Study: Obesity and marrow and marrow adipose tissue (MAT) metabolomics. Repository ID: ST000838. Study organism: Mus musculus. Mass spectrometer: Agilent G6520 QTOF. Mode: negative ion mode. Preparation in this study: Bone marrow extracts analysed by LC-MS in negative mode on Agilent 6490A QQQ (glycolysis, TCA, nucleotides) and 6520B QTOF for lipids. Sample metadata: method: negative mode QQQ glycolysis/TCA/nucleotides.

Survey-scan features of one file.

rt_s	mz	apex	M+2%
965	532.308	9.6e2	-
965	329.929	8.0e2	-
966	486.257	1.8e3	-
966	180.990	8.5e2	-
967	227.204	1.0e3	-
968	259.819	1.3e3	-
968	421.223	1.2e3	-
969	532.318	9.4e2	-
969	367.890	8.5e2	-
969	272.890	8.3e2	-
970	388.139	1.7e3	-
970	458.222	1.1e3	-
970	664.337	8.1e2	-
971	531.299	1.3e3	-
971	275.110	9.0e2	-
972	347.093	2.0e3	-
972	585.342	1.0e3	-
973	472.252	2.0e3	-
973	499.279	1.2e3	-
973	288.072	1.1e3	-
973	195.037	1.1e3	-
974	389.124	1.5e3	-
974	209.065	1.2e3	-
974	333.145	1.0e3	-
974	475.277	9.1e2	-
974	291.102	7.9e2	-
975	531.306	1.2e3	-
975	276.934	1.1e3	-
975	360.148	9.8e2	-
976	447.274	1.5e3	-
976	233.062	1.1e3	-
977	119.018	1.5e3	-
977	253.018	1.2e3	-
977	729.361	9.8e2	-
977	543.296	9.5e2	-
977	617.351	9.0e2	-
978	417.186	9.8e2	-
978	581.364	9.8e2	-
978	485.274	9.6e2	-
978	180.993	9.1e2	-
